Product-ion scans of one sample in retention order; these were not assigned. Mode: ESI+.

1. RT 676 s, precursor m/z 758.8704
msms = [
    (225.910,13),
    (285.022,62),
    (300.144,69),
    (312.991,12),
    (343.772,14),
    (354.022,24),
    (375.115,10),
    (382.959,15),
    (423.053,11),
    (455.960,14),
    (476.147,17),
    (481.272,16),
    (496.226,24),
    (500.022,36),
    (502.055,49),
    (502.987,18),
    (508.209,10),
    (547.131,29),
    (578.459,11),
    (579.397,26),
    (608.179,17),
    (611.334,13),
    (617.328,14),
    (641.397,12),
    (674.896,11),
    (693.272,22),
    (714.553,16),
    (718.348,12),
    (723.541,46),
    (738.515,75),
    (739.424,49),
    (740.159,16),
    (740.529,100),
    (741.190,17),
    (741.518,96),
    (742.534,75)
]

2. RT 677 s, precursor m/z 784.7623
msms = [
    (284.959,36),
    (314.053,98),
    (359.022,41),
    (395.928,37),
    (403.990,36),
    (440.959,46),
    (461.899,35),
    (465.178,40),
    (489.189,84),
    (500.928,40),
    (503.182,56),
    (505.148,51),
    (522.325,41),
    (527.272,35),
    (529.182,71),
    (536.991,50),
    (549.527,41),
    (613.365,68),
    (614.368,86),
    (629.430,61),
    (664.334,54),
    (670.584,36),
    (682.442,82),
    (685.397,46),
    (722.241,48),
    (737.929,45),
    (750.432,46),
    (751.272,38),
    (756.302,36),
    (765.340,100),
    (765.548,63),
    (766.020,37),
    (766.269,47),
    (766.592,90),
    (767.420,43),
    (768.522,40)
]

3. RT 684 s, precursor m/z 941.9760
msms = [
    (465.015,43),
    (468.022,31),
    (516.223,61),
    (588.147,26),
    (645.086,27),
    (687.417,62),
    (707.740,44),
    (744.489,29),
    (758.809,28),
    (759.400,29),
    (766.522,28),
    (799.521,32),
    (811.706,36),
    (841.322,27),
    (841.585,30),
    (854.738,28),
    (859.279,29),
    (860.038,43),
    (861.620,25),
    (881.616,26),
    (883.696,28),
    (896.586,32),
    (898.583,29),
    (900.584,26),
    (905.365,27),
    (908.755,28),
    (922.553,97),
    (922.785,36),
    (923.523,100),
    (923.927,41),
    (924.487,44),
    (925.376,30),
    (925.671,40)
]

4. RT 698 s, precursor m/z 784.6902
msms = [
    (242.147,26),
    (353.079,71),
    (354.229,26),
    (440.991,16),
    (452.033,23),
    (453.032,22),
    (457.803,15),
    (473.073,16),
    (489.089,22),
    (501.432,18),
    (502.024,37),
    (504.959,18),
    (527.177,42),
    (529.143,53),
    (530.341,30),
    (535.148,15),
    (567.298,18),
    (571.335,19),
    (573.212,37),
    (613.376,100),
    (621.158,22),
    (624.990,15),
    (656.053,15),
    (700.266,15),
    (701.355,21),
    (720.497,18),
    (738.209,19),
    (747.468,22),
    (755.272,16),
    (764.401,26),
    (764.844,24),
    (765.467,60),
    (766.515,48),
    (767.381,46),
    (767.750,15),
    (768.561,16)
]

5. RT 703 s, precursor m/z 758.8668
msms = [
    (300.094,26),
    (300.897,16),
    (406.978,17),
    (463.004,25),
    (475.342,32),
    (483.838,16),
    (495.072,31),
    (500.045,24),
    (502.242,32),
    (503.240,31),
    (509.431,31),
    (515.079,17),
    (519.403,20),
    (539.085,16),
    (546.079,21),
    (547.023,21),
    (587.376,19),
    (617.402,25),
    (644.462,19),
    (658.229,16),
    (671.523,16),
    (675.437,25),
    (677.321,16),
    (698.519,17),
    (705.491,18),
    (717.304,17),
    (720.552,21),
    (721.454,17),
    (724.366,19),
    (729.433,26),
    (738.509,43),
    (739.479,78),
    (740.417,100),
    (741.499,32),
    (742.458,45),
    (757.276,35)
]

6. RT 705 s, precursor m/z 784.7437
msms = [
    (285.084,21),
    (312.990,18),
    (327.178,22),
    (340.878,48),
    (351.898,24),
    (418.053,29),
    (472.030,19),
    (484.165,34),
    (489.155,65),
    (520.099,22),
    (527.216,23),
    (529.077,20),
    (530.186,34),
    (557.522,24),
    (569.865,22),
    (575.375,29),
    (592.178,24),
    (599.417,26),
    (613.341,100),
    (613.486,44),
    (627.286,21),
    (701.322,42),
    (717.241,19),
    (721.638,19),
    (722.492,28),
    (723.396,51),
    (737.489,30),
    (738.181,17),
    (747.532,27),
    (765.273,39),
    (765.478,43),
    (766.231,30),
    (766.501,56),
    (767.244,37),
    (768.598,49),
    (777.351,25)
]

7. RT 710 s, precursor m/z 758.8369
msms = [
    (274.022,20),
    (322.053,17),
    (425.241,14),
    (440.022,22),
    (441.084,29),
    (443.115,20),
    (452.965,15),
    (461.102,24),
    (476.966,24),
    (483.033,15),
    (502.175,100),
    (503.239,30),
    (504.071,16),
    (529.179,15),
    (537.712,23),
    (581.147,18),
    (584.210,15),
    (585.303,20),
    (597.397,15),
    (617.509,34),
    (657.430,25),
    (659.309,15),
    (674.011,24),
    (675.214,25),
    (676.216,39),
    (714.299,27),
    (716.334,14),
    (721.521,18),
    (726.490,18),
    (731.179,25),
    (738.526,69),
    (739.311,34),
    (740.506,66),
    (741.466,28),
    (742.278,16),
    (742.762,19)
]

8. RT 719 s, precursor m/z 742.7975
msms = [
    (468.099,4),
    (486.111,10),
    (584.360,5),
    (601.456,100),
    (602.425,47),
    (603.345,9),
    (723.279,5),
    (724.560,21),
    (725.538,9),
    (726.396,5)
]

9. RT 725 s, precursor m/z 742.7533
msms = [
    (463.139,4),
    (601.420,100),
    (602.467,37),
    (723.414,7),
    (724.580,14),
    (725.586,5)
]

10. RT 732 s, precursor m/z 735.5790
msms = [
    (251.057,32),
    (257.178,35),
    (331.209,55),
    (356.897,44),
    (379.094,62),
    (380.991,47),
    (393.053,39),
    (406.997,43),
    (421.110,51),
    (425.929,33),
    (452.241,44),
    (494.428,32),
    (499.959,45),
    (545.227,41),
    (570.022,36),
    (577.367,32),
    (590.404,31),
    (592.380,50),
    (603.154,63),
    (603.303,40),
    (615.162,41),
    (617.282,68),
    (635.216,41),
    (652.180,38),
    (652.558,40),
    (654.051,48),
    (659.400,34),
    (675.216,39),
    (689.395,34),
    (690.505,51),
    (691.496,81),
    (699.991,42),
    (716.373,52),
    (716.710,67),
    (717.500,100),
    (718.300,97)
]

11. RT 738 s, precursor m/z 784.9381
msms = [
    (314.991,34),
    (320.960,19),
    (331.742,23),
    (355.053,18),
    (359.147,19),
    (474.178,18),
    (481.219,17),
    (485.901,26),
    (488.897,21),
    (495.553,34),
    (520.178,23),
    (527.211,23),
    (529.252,46),
    (530.229,21),
    (565.452,21),
    (571.272,23),
    (587.397,23),
    (611.348,17),
    (614.343,27),
    (668.056,20),
    (671.399,27),
    (683.554,22),
    (697.336,21),
    (712.462,21),
    (721.147,31),
    (722.513,100),
    (738.459,23),
    (738.992,27),
    (739.310,25),
    (740.274,47),
    (748.373,21),
    (765.156,24),
    (765.561,50),
    (766.475,38),
    (767.293,70),
    (767.528,30)
]

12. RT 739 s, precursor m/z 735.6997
msms = [
    (204.960,21),
    (270.115,26),
    (289.055,32),
    (310.897,21),
    (349.022,25),
    (373.056,51),
    (379.054,23),
    (410.866,20),
    (435.714,25),
    (456.397,22),
    (478.188,21),
    (479.146,37),
    (479.991,28),
    (505.022,28),
    (577.649,28),
    (605.428,21),
    (610.209,28),
    (632.490,25),
    (634.361,52),
    (655.071,47),
    (657.079,67),
    (658.147,30),
    (661.383,34),
    (688.533,24),
    (689.426,56),
    (690.418,28),
    (691.363,100),
    (692.063,23),
    (701.744,39),
    (702.645,31),
    (703.522,21),
    (716.241,29),
    (716.570,63),
    (717.419,22),
    (718.639,35),
    (719.539,36)
]

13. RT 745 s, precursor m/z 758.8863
msms = [
    (271.804,24),
    (314.983,46),
    (379.085,26),
    (430.913,58),
    (474.024,40),
    (478.068,62),
    (480.103,37),
    (493.005,30),
    (501.214,66),
    (502.221,44),
    (503.165,29),
    (511.116,24),
    (546.304,28),
    (587.330,40),
    (597.285,48),
    (604.428,28),
    (617.385,100),
    (618.242,27),
    (631.357,23),
    (655.459,45),
    (669.306,50),
    (673.468,35),
    (675.351,36),
    (676.971,32),
    (679.522,37),
    (694.311,65),
    (711.276,29),
    (721.379,33),
    (730.272,26),
    (730.590,27),
    (739.434,51),
    (740.288,24),
    (741.389,26),
    (742.422,87),
    (748.772,25),
    (757.339,32)
]

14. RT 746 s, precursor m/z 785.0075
msms = [
    (277.098,13),
    (316.928,12),
    (319.004,16),
    (444.048,12),
    (463.128,12),
    (490.077,19),
    (505.056,13),
    (514.239,17),
    (529.033,41),
    (530.101,21),
    (589.054,20),
    (599.272,13),
    (613.365,73),
    (613.566,21),
    (614.325,26),
    (636.991,15),
    (685.226,17),
    (686.115,13),
    (692.502,15),
    (693.398,13),
    (701.290,38),
    (702.053,17),
    (702.928,15),
    (712.522,13),
    (721.054,18),
    (721.604,28),
    (722.486,100),
    (737.460,11),
    (739.433,13),
    (740.557,17),
    (740.853,12),
    (748.553,19),
    (765.210,27),
    (766.119,18),
    (767.510,43),
    (768.563,39)
]

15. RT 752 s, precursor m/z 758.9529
msms = [
    (244.991,28),
    (382.995,43),
    (406.991,22),
    (447.343,20),
    (449.086,36),
    (477.020,41),
    (478.112,41),
    (493.088,33),
    (496.075,27),
    (502.525,35),
    (503.228,26),
    (507.084,21),
    (507.960,21),
    (511.047,28),
    (529.098,27),
    (547.241,25),
    (607.502,25),
    (617.394,34),
    (619.371,48),
    (632.616,21),
    (639.149,30),
    (659.241,36),
    (676.421,28),
    (696.537,35),
    (700.681,24),
    (705.241,21),
    (713.229,49),
    (714.405,20),
    (721.242,27),
    (725.274,19),
    (739.490,100),
    (740.249,40),
    (740.589,42),
    (741.479,56),
    (743.304,21),
    (757.306,39)
]

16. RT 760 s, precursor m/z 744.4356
msms = [
    (267.100,5),
    (463.001,14),
    (575.370,4),
    (601.472,100),
    (602.456,70),
    (603.427,10),
    (604.539,5),
    (643.138,7),
    (724.517,7),
    (725.319,24),
    (727.362,9)
]

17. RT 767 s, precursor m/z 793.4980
msms = [
    (381.112,23),
    (382.122,5),
    (433.098,100),
    (434.090,31),
    (513.187,16),
    (621.413,7),
    (706.595,7),
    (718.482,4),
    (743.681,6),
    (773.569,5),
    (774.577,7),
    (791.489,4)
]

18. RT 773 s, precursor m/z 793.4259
msms = [
    (380.996,9),
    (433.045,100),
    (434.009,24),
    (435.210,8),
    (450.066,7),
    (489.128,8),
    (509.126,8),
    (510.066,7),
    (511.149,11),
    (513.245,44),
    (514.205,11),
    (515.285,10),
    (561.228,8),
    (566.522,11),
    (575.353,8),
    (605.389,8),
    (612.711,12),
    (614.337,9),
    (619.271,12),
    (621.322,43),
    (622.437,18),
    (631.361,8),
    (687.433,7),
    (706.510,9),
    (715.471,9),
    (717.514,8),
    (743.538,10),
    (744.533,9),
    (748.544,8),
    (758.343,8),
    (773.480,17),
    (774.655,13),
    (775.579,17),
    (776.629,15),
    (791.428,11),
    (791.696,11)
]

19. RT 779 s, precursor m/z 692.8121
msms = [
    (207.772,28),
    (263.025,37),
    (265.928,28),
    (277.036,38),
    (283.838,45),
    (284.036,35),
    (349.990,31),
    (376.991,25),
    (391.134,35),
    (409.079,26),
    (411.001,92),
    (435.053,29),
    (476.178,29),
    (489.121,32),
    (495.210,42),
    (505.071,34),
    (506.241,26),
    (529.241,35),
    (535.196,62),
    (552.400,78),
    (553.376,51),
    (567.380,71),
    (568.251,48),
    (593.178,41),
    (607.053,26),
    (632.549,31),
    (635.209,43),
    (645.525,39),
    (647.302,30),
    (649.398,45),
    (655.209,52),
    (658.397,25),
    (665.466,52),
    (674.427,100),
    (675.492,66),
    (676.597,56)
]

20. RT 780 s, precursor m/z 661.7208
msms = [
    (212.927,9),
    (226.866,10),
    (267.991,12),
    (280.991,15),
    (303.959,15),
    (351.241,20),
    (382.834,28),
    (404.231,29),
    (404.959,16),
    (405.435,10),
    (411.055,10),
    (455.928,13),
    (463.085,10),
    (475.115,11),
    (488.115,11),
    (489.126,31),
    (491.241,14),
    (495.028,100),
    (518.147,12),
    (521.241,11),
    (524.244,15),
    (551.165,100),
    (581.305,15),
    (603.303,13),
    (605.304,25),
    (607.156,42),
    (612.272,10),
    (616.230,33),
    (617.647,14),
    (618.304,12),
    (625.271,21),
    (642.085,10),
    (642.366,41),
    (643.192,20),
    (644.329,56),
    (645.428,9)
]

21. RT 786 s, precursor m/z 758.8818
msms = [
    (263.115,24),
    (323.022,37),
    (368.022,24),
    (426.991,23),
    (441.094,31),
    (465.070,36),
    (473.116,26),
    (478.152,38),
    (493.080,24),
    (503.147,76),
    (504.167,24),
    (531.338,24),
    (551.151,23),
    (552.522,27),
    (571.382,40),
    (582.335,26),
    (587.215,36),
    (588.417,28),
    (588.693,22),
    (617.385,23),
    (659.742,51),
    (669.365,29),
    (677.138,32),
    (685.373,30),
    (687.647,37),
    (712.460,32),
    (713.508,48),
    (714.444,29),
    (721.594,50),
    (722.992,24),
    (727.459,28),
    (739.368,91),
    (740.563,100),
    (741.517,50),
    (756.607,42),
    (757.352,32)
]

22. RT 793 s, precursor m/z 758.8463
msms = [
    (269.023,33),
    (291.022,25),
    (300.147,28),
    (375.205,61),
    (401.307,29),
    (403.085,25),
    (414.461,50),
    (415.994,34),
    (446.936,40),
    (461.116,36),
    (478.985,29),
    (480.011,44),
    (503.267,40),
    (505.199,38),
    (507.110,34),
    (521.273,31),
    (553.149,35),
    (585.292,100),
    (600.147,31),
    (607.397,48),
    (617.509,94),
    (618.281,26),
    (652.058,25),
    (657.340,25),
    (659.242,46),
    (674.305,26),
    (675.328,58),
    (677.147,33),
    (692.491,28),
    (717.491,28),
    (723.522,100),
    (726.366,29),
    (739.308,49),
    (740.590,52),
    (741.426,37),
    (742.433,32)
]

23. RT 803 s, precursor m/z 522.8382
msms = [
    (268.026,7),
    (270.237,92),
    (271.119,9),
    (298.191,100),
    (299.039,18)
]

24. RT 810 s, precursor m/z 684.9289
msms = [
    (282.201,6),
    (648.320,4),
    (648.550,6),
    (649.643,6),
    (666.626,100),
    (667.600,59),
    (668.605,10)
]

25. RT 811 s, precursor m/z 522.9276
msms = [
    (268.178,9),
    (270.144,100),
    (271.053,15),
    (271.257,22),
    (283.053,8),
    (298.046,47),
    (298.209,21),
    (299.201,53),
    (302.959,9),
    (504.169,12),
    (505.304,33),
    (506.397,20)
]

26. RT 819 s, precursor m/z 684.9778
msms = [
    (282.100,7),
    (648.510,5),
    (666.618,100),
    (667.629,53),
    (668.615,12)
]

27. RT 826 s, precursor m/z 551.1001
msms = [
    (284.960,8),
    (297.209,5),
    (298.153,100),
    (298.342,11),
    (299.289,20),
    (394.991,11),
    (405.304,6),
    (413.180,5),
    (488.984,4),
    (504.001,6)
]

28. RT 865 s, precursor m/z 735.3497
msms = [
    (385.125,29),
    (385.994,7),
    (386.233,5),
    (501.087,59),
    (501.292,37),
    (502.184,49),
    (503.181,6),
    (517.288,10),
    (518.166,8),
    (519.197,52),
    (520.186,27),
    (521.004,5),
    (534.126,5),
    (599.116,4),
    (636.284,6),
    (652.321,5),
    (652.594,9),
    (653.336,100),
    (654.286,66),
    (654.837,6),
    (655.381,14),
    (656.255,4),
    (675.242,4),
    (733.612,6)
]

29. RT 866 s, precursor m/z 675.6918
msms = [
    (246.218,15),
    (252.772,23),
    (264.022,11),
    (335.974,22),
    (382.898,17),
    (388.995,100),
    (389.960,10),
    (400.803,23),
    (404.959,16),
    (418.969,57),
    (420.022,16),
    (476.022,9),
    (480.928,11),
    (489.084,9),
    (490.212,25),
    (494.147,12),
    (502.358,13),
    (504.929,9),
    (515.178,9),
    (531.178,9),
    (541.277,65),
    (542.052,13),
    (542.335,9),
    (555.243,13),
    (593.258,23),
    (593.619,26),
    (594.695,24),
    (631.383,29),
    (639.555,13),
    (645.273,10),
    (645.463,12),
    (657.147,11),
    (657.350,41),
    (659.333,14),
    (659.458,9),
    (662.116,15)
]

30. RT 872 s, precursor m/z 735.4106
msms = [
    (270.053,26),
    (324.929,52),
    (376.116,48),
    (380.242,77),
    (383.990,21),
    (385.067,28),
    (405.084,21),
    (407.950,26),
    (415.993,23),
    (456.055,16),
    (476.022,20),
    (493.147,42),
    (501.070,26),
    (501.928,61),
    (505.241,19),
    (508.990,30),
    (513.022,42),
    (515.210,48),
    (522.240,25),
    (537.522,38),
    (540.271,42),
    (556.396,27),
    (579.240,97),
    (584.346,36),
    (615.273,68),
    (621.396,30),
    (634.397,39),
    (654.183,100),
    (654.333,24),
    (663.241,86),
    (676.526,39),
    (688.335,33),
    (702.303,53),
    (715.341,37),
    (719.271,25),
    (733.423,95)
]

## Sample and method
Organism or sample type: Fungi
Acquired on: amaZon X
Preparation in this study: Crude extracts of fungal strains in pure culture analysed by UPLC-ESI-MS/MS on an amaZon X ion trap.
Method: UPLC-ESI-MS/MS, amaZon X
Material: crude extract of pure fungal culture
Setting: root endosphere isolate
Data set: Metabolomics-based chemotaxonomy of root endophytic fungi - UPLC-ESI-MS/MS dataset
Keywords: Endophytes, Fungi
Repository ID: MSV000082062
